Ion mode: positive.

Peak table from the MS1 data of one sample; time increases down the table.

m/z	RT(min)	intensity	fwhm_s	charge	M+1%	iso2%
139.029	2.27	7.1e0	5	-	-	-
114.973	2.30	9.5e0	3	-	-	-
111.023	2.32	1.2e1	4	-	-	-
102.016	2.38	6.1e0	6	-	-	-
130.968	2.38	3.2e1	8	-	-	-
128.952	2.39	3.4e1	4	-	-	-
217.156	2.39	2.8e1	3	-	-	-
186.962	2.39	2.1e1	7	-	-	-
110.019	2.39	8.1e0	7	-	-	-
158.005	2.40	1.4e1	5	-	-	-
112.024	2.41	7.1e0	4	-	-	-
115.965	2.43	7.4e0	4	-	-	-
314.186	2.43	6.1e0	4	-	-	-
114.977	2.44	1.1e1	4	-	-	-
158.000	2.44	1.2e1	5	-	-	-
111.021	2.44	1.1e1	4	-	-	-
143.044	2.44	6.1e0	5	-	-	-
112.965	2.44	6.1e0	5	-	-	-
155.006	2.45	2.6e1	2	-	-	-
102.092	2.46	1.8e1	4	-	-	-
138.061	2.46	1.6e1	2	-	-	-
128.954	2.49	2.7e1	5	-	-	-
114.970	2.49	1.1e1	6	-	-	-
189.958	2.51	8.1e0	4	-	-	-
142.963	2.51	5.1e0	4	-	-	-
102.016	2.52	8.1e0	6	-	-	-
145.938	2.53	9.1e0	2	-	-	-
121.088	2.55	3.8e1	3	-	-	-
143.964	2.55	1.2e1	5	-	-	-
130.970	2.55	2.9e1	13	-	-	-
137.061	2.58	1.1e1	4	-	-	-
111.981	2.58	7.1e0	5	-	-	-
185.997	2.59	7.4e0	6	-	-	-
311.127	2.60	2.1e1	4	-	-	-
338.116	2.61	1.6e1	5	-	-	-
112.961	2.62	1.0e1	6	-	-	-
128.955	2.65	3.3e1	19	-	-	-
117.938	2.65	5.5e0	3	-	-	-
102.090	2.66	1.8e1	4	-	-	-
281.159	2.66	4.6e1	3	-	-	-
165.051	2.68	1.2e1	3	-	-	-
142.963	2.68	7.1e0	6	-	-	-
102.095	2.70	1.9e1	13	-	-	-
422.170	2.71	3.1e1	4	-	-	-
145.934	2.71	1.1e1	5	-	-	-
156.971	2.71	7.8e0	6	-	-	-
158.012	2.72	1.4e1	3	-	-	-
102.091	2.76	2.1e1	6	-	-	-
158.086	2.77	1.1e1	6	-	-	-
404.156	2.77	4.8e1	6	-	-	-
111.021	2.77	1.4e1	6	-	-	-
139.979	2.77	9.5e0	3	-	-	-
331.004	2.78	3.8e1	4	-	-	-
130.972	2.78	3.1e1	6	-	-	-
259.050	2.78	2.7e1	3	-	-	-
201.017	2.81	1.2e1	4	-	-	-
111.025	2.82	1.8e1	3	-	-	-
142.972	2.82	1.1e1	3	-	-	-
100.511	2.83	9.1e0	4	-	-	-
185.984	2.84	1.4e1	6	-	-	-
275.025	2.84	9.3e0	3	-	-	-
112.958	2.88	6.1e0	4	-	-	-
102.092	2.88	2.0e1	10	-	-	-
111.021	2.88	1.9e1	8	-	-	-
114.970	2.88	1.2e1	6	-	-	-
111.985	2.91	7.1e0	4	-	-	-
185.987	2.93	1.1e1	6	-	-	-
115.962	2.93	1.1e1	4	-	-	-
102.012	2.93	1.1e1	5	-	-	-
343.219	2.94	1.5e1	3	-	-	-
117.935	2.96	7.1e0	3	-	-	-
112.016	2.98	1.0e1	10	-	-	-
130.969	2.99	3.9e1	24	-	-	-
139.026	2.99	6.1e0	3	-	-	-
128.955	2.99	3.0e1	8	-	-	-
235.070	2.99	1.0e1	3	-	-	-
100.506	3.00	6.1e0	2	-	-	-
159.972	3.00	6.1e0	8	-	-	-
111.983	3.02	1.0e1	6	-	-	-
139.965	3.04	7.2e0	3	-	-	-
158.011	3.04	1.5e1	5	-	-	-
145.942	3.06	7.7e0	3	-	-	-
114.970	3.09	1.2e1	4	-	-	-
169.977	3.10	7.1e0	4	-	-	-
229.158	3.11	3.8e1	7	-	-	-
158.005	3.13	1.9e1	15	-	-	-
230.168	3.13	8.1e0	5	-	-	-
112.963	3.13	7.1e0	6	-	-	-
172.001	3.13	6.1e0	6	-	-	-
186.964	3.15	2.3e1	9	-	-	-
182.977	3.15	1.5e1	7	-	-	-
115.969	3.17	1.2e1	6	-	-	-
209.091	3.18	1.3e1	4	-	-	-
223.117	3.19	1.3e1	3	-	-	-
143.967	3.19	1.0e1	3	-	-	-
138.987	3.19	5.5e0	3	-	-	-
406.141	3.22	4.6e1	2	-	-	-
165.058	3.23	9.8e0	3	-	-	-
128.956	3.24	3.8e1	13	-	-	-
110.017	3.26	1.4e1	6	-	-	-
115.966	3.26	1.0e1	4	-	-	-
128.952	3.27	3.1e1	8	-	-	-
112.953	3.27	7.1e0	3	-	-	-
143.039	3.27	5.6e0	4	-	-	-
360.231	3.29	9.1e0	4	-	-	-
130.972	3.30	3.2e1	24	-	-	-
100.509	3.30	8.9e0	11	-	-	-
139.027	3.31	9.1e0	2	-	-	-
115.970	3.32	1.0e1	5	-	-	-
155.005	3.35	2.7e1	5	-	-	-
186.960	3.35	2.4e1	10	-	-	-
115.963	3.37	8.1e0	4	-	-	-
201.008	3.37	1.5e1	5	-	-	-
182.985	3.37	1.1e1	9	-	-	-
185.986	3.38	1.3e1	6	-	-	-
112.962	3.38	8.1e0	6	-	-	-
139.984	3.38	6.5e0	2	-	-	-
111.978	3.42	8.4e0	4	-	-	-
112.021	3.45	1.1e1	16	-	-	-
155.003	3.46	3.3e1	9	-	-	-
788.240	3.46	2.6e1	3	-	-	-
149.956	3.46	5.4e0	7	-	-	-
130.967	3.48	3.2e1	5	-	-	-
139.978	3.49	5.4e0	4	-	-	-
100.513	3.50	8.1e0	9	-	-	-
501.145	3.51	6.1e0	4	-	-	-
202.952	3.52	6.1e0	4	-	-	-
102.016	3.53	8.1e0	6	-	-	-
155.009	3.53	2.7e1	12	-	-	-
143.971	3.54	1.1e1	3	-	-	-
279.139	3.56	2.1e1	3	-	-	-
457.116	3.56	1.1e1	4	-	-	-
186.964	3.58	2.3e1	10	-	-	-
102.010	3.58	5.1e0	4	-	-	-
583.897	3.59	1.4e1	3	-	-	-
114.072	3.59	6.1e0	8	-	-	-
608.623	3.60	2.8e1	3	-	-	-
681.080	3.60	2.3e1	3	-	-	-
680.077	3.60	2.1e1	4	-	-	-
597.161	3.61	3.3e1	4	-	-	-
635.070	3.61	2.0e1	4	-	-	-
318.037	3.62	1.1e1	3	-	-	-
115.965	3.63	1.0e1	10	-	-	-
145.937	3.63	8.1e0	7	-	-	-
130.971	3.64	3.3e1	18	1	18	-
468.129	3.66	1.4e1	3	-	-	-
130.018	3.67	6.1e0	3	-	-	-
128.959	3.68	3.0e1	8	-	-	-
158.007	3.69	2.2e1	16	-	-	-
112.957	3.70	7.1e0	3	-	-	-
437.207	3.72	3.3e1	3	-	-	-
102.015	3.72	8.1e0	3	-	-	-
114.973	3.73	9.1e0	9	-	-	-
110.016	3.75	1.0e1	9	-	-	-
130.968	3.76	3.3e1	6	-	-	-
110.021	3.76	1.2e1	5	-	-	-
111.021	3.77	3.3e1	18	-	-	-
100.513	3.78	1.0e1	5	-	-	-
201.008	3.79	1.4e1	4	-	-	-
451.137	3.80	1.5e1	3	-	-	-
182.986	3.80	1.3e1	6	-	-	-
318.217	3.80	8.1e0	5	-	-	-
680.073	3.81	3.3e1	5	-	-	-
158.007	3.81	2.1e1	3	-	-	-
607.615	3.81	2.0e1	7	-	-	-
112.015	3.83	1.1e1	8	-	-	-
407.185	3.84	1.5e1	6	-	-	-
409.197	3.85	2.6e1	4	-	-	-
585.175	3.85	1.8e1	4	-	-	-
603.135	3.86	3.5e1	4	-	-	-
597.152	3.86	2.9e1	6	-	-	-
159.973	3.86	1.0e1	5	-	-	-
1163.314	3.86	8.1e0	3	-	-	-
302.213	3.86	7.1e0	4	-	-	-
128.955	3.86	2.9e1	13	-	-	-
339.565	3.86	1.1e1	5	-	-	-
143.964	3.86	6.4e0	11	-	-	-
423.171	3.87	1.0e1	2	-	-	-
587.145	3.88	2.8e1	3	-	-	-
100.511	3.88	8.1e0	4	-	-	-
618.067	3.89	2.9e1	3	-	-	-
723.108	3.90	2.6e1	3	-	-	-
663.074	3.92	2.6e1	5	-	-	-
634.162	3.92	1.8e1	3	-	-	-
754.091	3.92	8.1e0	4	-	-	-
627.159	3.93	5.0e1	3	-	-	-
663.053	3.93	1.8e1	5	-	-	-
1273.244	3.93	1.5e1	2	-	-	-
325.053	3.94	1.2e1	3	-	-	-
130.007	3.95	9.1e0	6	-	-	-
169.985	3.96	7.1e0	7	-	-	-
143.960	3.96	7.1e0	4	-	-	-
128.952	3.97	2.6e1	4	-	-	-
110.021	3.97	1.3e1	10	-	-	-
341.141	3.97	6.1e0	3	-	-	-
325.144	3.97	3.1e1	3	-	-	-
111.023	3.97	2.4e1	8	-	-	-
102.093	3.98	2.4e1	35	-	-	-
583.166	4.00	1.2e1	5	-	-	-
100.511	4.00	7.8e0	6	-	-	-
159.967	4.01	1.1e1	4	-	-	-
112.017	4.02	1.4e1	4	-	-	-
145.932	4.02	1.1e1	5	-	-	-
147.048	4.02	1.1e1	4	-	-	-
207.149	4.02	1.1e1	4	-	-	-
610.164	4.03	1.2e1	4	-	-	-
130.011	4.03	1.0e1	3	-	-	-
111.979	4.03	8.3e0	4	-	-	-
652.814	4.03	4.9e1	3	1	38	-
128.957	4.03	3.3e1	10	-	-	-
113.968	4.04	5.0e1	5	-	-	-
432.286	4.04	2.5e1	4	-	-	-
155.005	4.04	2.3e1	12	-	-	-
331.085	4.04	7.1e0	4	-	-	-
330.551	4.05	8.0e0	3	-	-	-
433.120	4.06	4.1e1	3	-	-	-
172.001	4.06	8.1e0	3	-	-	-
479.038	4.08	2.3e1	4	-	-	-
293.073	4.08	4.3e1	2	-	-	-
1407.196	4.08	2.5e1	2	-	-	-
304.172	4.09	1.7e1	3	-	-	-
151.045	4.11	3.9e1	4	-	-	-
151.041	4.12	4.6e1	3	-	-	-
431.109	4.12	3.6e1	3	-	-	-
773.190	4.14	2.0e1	4	-	-	-
141.057	4.14	2.0e1	3	-	-	-
186.959	4.14	2.0e1	10	-	-	-
618.077	4.15	4.8e1	3	1	57	-
330.556	4.15	2.4e1	3	-	-	-
1183.235	4.16	3.5e1	3	-	-	-
1129.328	4.16	3.2e1	2	-	-	-
1130.307	4.16	1.5e1	3	-	-	-
112.961	4.16	7.1e0	3	-	-	-
901.180	4.17	1.4e1	3	-	-	-
159.103	4.18	1.4e1	5	-	-	-
181.052	4.19	4.8e1	3	-	-	-
182.987	4.19	1.2e1	6	-	-	-
110.019	4.20	1.3e1	5	-	-	-
145.931	4.20	1.2e1	8	-	-	-
185.998	4.20	8.4e0	4	-	-	-
111.020	4.22	3.1e1	9	-	-	-
130.970	4.23	3.4e1	20	-	-	-
613.200	4.24	6.1e0	5	-	-	-
182.965	4.25	6.1e0	5	-	-	-
115.968	4.25	1.1e1	3	-	-	-
449.120	4.27	3.3e1	4	-	-	-
325.549	4.27	1.1e1	3	-	-	-
600.165	4.28	2.6e1	4	-	-	-
633.126	4.28	2.3e1	3	-	-	-
945.182	4.29	1.9e1	4	-	-	-
1212.324	4.29	1.8e1	3	-	-	-
317.069	4.29	1.3e1	3	-	-	-
110.022	4.29	8.8e0	7	-	-	-
1227.284	4.30	1.2e1	3	-	-	-
139.969	4.31	8.4e0	4	-	-	-
102.030	4.32	9.1e0	3	-	-	-
279.182	4.33	1.6e1	3	-	-	-
158.008	4.34	1.9e1	5	-	-	-
128.956	4.35	3.3e1	13	-	-	-
186.961	4.35	3.0e1	13	-	-	-
155.003	4.35	2.8e1	7	-	-	-
239.130	4.36	3.1e1	3	-	-	-
115.963	4.36	1.0e1	8	-	-	-
142.964	4.37	7.6e0	3	-	-	-
197.085	4.38	4.6e1	3	-	-	-
111.020	4.38	2.6e1	7	-	-	-
813.120	4.38	1.9e1	3	-	-	-
518.218	4.38	1.3e1	4	-	-	-
112.021	4.38	1.3e1	5	-	-	-
159.972	4.38	8.6e0	6	-	-	-
566.169	4.39	5.0e1	4	-	-	-
755.197	4.39	3.2e1	3	-	-	-
841.129	4.41	2.7e1	3	-	-	-
483.242	4.41	3.9e1	3	1	38	-
623.141	4.41	1.7e1	5	-	-	-
768.096	4.41	1.7e1	3	-	-	-
644.645	4.41	8.1e0	4	-	-	-
558.043	4.41	8.1e0	4	-	-	-
177.055	4.41	6.7e0	3	-	-	-
1305.280	4.42	3.6e1	2	-	-	-
1250.355	4.42	2.4e1	3	-	-	-
1875.543	4.42	1.6e1	3	-	-	-
340.053	4.43	3.0e1	6	-	-	-
649.150	4.43	1.7e1	5	-	-	-
676.106	4.43	1.3e1	3	-	-	-
219.110	4.44	1.9e1	4	-	-	-
143.963	4.44	9.1e0	3	-	-	-
185.992	4.47	1.5e1	7	-	-	-
155.004	4.47	3.1e1	10	-	-	-
597.200	4.47	1.0e1	5	-	-	-
130.010	4.48	8.3e0	3	-	-	-
130.971	4.49	4.1e1	19	-	-	-
142.968	4.49	1.0e1	5	-	-	-
158.008	4.51	2.3e1	6	-	-	-
100.011	4.52	5.1e0	5	-	-	-
682.150	4.52	2.7e1	3	-	-	-
115.964	4.52	8.5e0	2	-	-	-
653.152	4.53	4.7e1	3	-	-	-
715.143	4.53	4.4e1	4	-	-	-
579.178	4.53	3.2e1	3	-	-	-
435.126	4.55	2.5e1	3	-	-	-
593.182	4.55	2.2e1	3	-	-	-
102.018	4.55	1.2e1	4	-	-	-
169.980	4.55	1.1e1	3	-	-	-
112.018	4.56	1.8e1	10	-	-	-
139.965	4.56	8.4e0	3	-	-	-
186.960	4.58	1.9e1	4	-	-	-
100.511	4.58	1.5e1	4	-	-	-
114.973	4.58	1.3e1	3	-	-	-
111.520	4.58	7.1e0	6	-	-	-
117.940	4.58	6.1e0	5	-	-	-
758.220	4.59	1.9e1	4	-	-	-
788.224	4.59	1.8e1	3	-	-	-
110.020	4.60	1.2e1	13	-	-	-
115.970	4.61	1.1e1	7	-	-	-
462.266	4.61	7.1e0	4	-	-	-
223.139	4.62	1.3e1	3	-	-	-
115.959	4.62	9.1e0	6	-	-	-
581.168	4.63	2.1e1	3	-	-	-
201.011	4.63	1.1e1	4	-	-	-
171.991	4.63	6.8e0	6	-	-	-
437.995	4.63	2.0e1	2	-	-	-
193.081	4.63	8.1e0	3	-	-	-
153.009	4.63	7.1e0	3	-	-	-
358.145	4.64	4.0e1	3	-	-	-
593.154	4.66	4.9e1	4	-	-	-
625.190	4.66	3.4e1	4	-	-	-
102.015	4.66	1.1e1	11	-	-	-
593.166	4.67	4.1e1	4	-	-	-
186.962	4.67	1.9e1	5	-	-	-
112.022	4.67	1.0e1	8	-	-	-
130.968	4.70	3.5e1	9	-	-	-
102.096	4.70	1.6e1	4	-	-	-
100.510	4.71	1.1e1	9	-	-	-
111.526	4.71	8.1e0	5	-	-	-
341.154	4.73	7.1e0	3	-	-	-
595.165	4.74	3.2e1	5	-	-	-
155.003	4.74	2.7e1	8	-	-	-
201.014	4.75	1.7e1	6	-	-	-
111.982	4.76	1.8e1	10	-	-	-
102.091	4.78	1.9e1	6	-	-	-
149.955	4.78	6.1e0	4	-	-	-
128.953	4.79	4.0e1	12	-	-	-
577.156	4.80	3.0e1	6	-	-	-
624.294	4.81	1.9e1	4	-	-	-
595.176	4.82	3.7e1	3	-	-	-
625.196	4.82	2.5e1	5	-	-	-
375.005	4.83	3.7e1	3	-	-	-
854.155	4.85	3.8e1	3	-	-	-
679.092	4.85	2.1e1	4	-	-	-
1625.363	4.85	2.0e1	3	-	-	-
1594.346	4.86	3.8e1	4	1	84	66
833.202	4.86	2.0e1	5	-	-	-
112.965	4.86	1.0e1	7	-	-	-
1542.438	4.87	2.8e1	3	-	-	-
785.215	4.87	2.7e1	4	-	-	-
1511.400	4.87	2.6e1	3	-	-	-
776.552	4.87	2.3e1	3	-	-	-
824.619	4.87	1.6e1	4	-	-	-
405.084	4.87	1.5e1	4	-	-	-
648.082	4.88	4.4e1	4	-	-	-
797.681	4.88	3.9e1	5	-	-	-
413.571	4.88	1.6e1	4	-	-	-
829.122	4.88	1.4e1	2	-	-	-
413.078	4.89	3.2e1	3	-	-	-
826.149	4.89	3.2e1	6	1	84	-
110.020	4.91	1.9e1	8	-	-	-
145.941	4.92	1.2e1	3	-	-	-
186.961	4.93	3.2e1	8	-	-	-
155.000	4.93	2.9e1	5	-	-	-
321.070	4.94	1.8e1	2	-	-	-
147.051	4.94	9.1e0	5	-	-	-
139.962	4.95	8.5e0	5	-	-	-
251.192	4.96	1.3e1	3	-	-	-
201.009	4.96	1.4e1	5	-	-	-
672.208	4.98	3.1e1	4	-	-	-
102.093	4.98	2.7e1	7	-	-	-
177.061	4.98	1.4e1	5	-	-	-
171.996	5.00	1.1e1	9	-	-	-
156.970	5.01	8.1e0	3	-	-	-
169.980	5.01	8.1e0	5	-	-	-
107.074	5.01	5.1e0	4	-	-	-
130.013	5.02	1.1e1	5	-	-	-
209.159	5.03	2.3e1	3	-	-	-
371.213	5.03	1.4e1	2	-	-	-
115.967	5.03	1.1e1	7	-	-	-
594.281	5.04	3.5e1	12	-	-	-
569.828	5.04	1.8e1	4	-	-	-
158.002	5.05	1.5e1	5	-	-	-
130.970	5.06	4.6e1	13	-	-	-
656.196	5.06	1.3e1	4	-	-	-
149.959	5.07	6.1e0	2	-	-	-
509.133	5.07	3.6e1	4	-	-	-
201.012	5.07	2.0e1	3	-	-	-
114.973	5.09	1.3e1	5	-	-	-
159.974	5.09	1.2e1	3	-	-	-
241.891	5.09	9.1e0	4	-	-	-
112.958	5.10	1.0e1	9	-	-	-
177.058	5.11	8.1e0	6	-	-	-
411.973	5.11	6.1e0	3	-	-	-
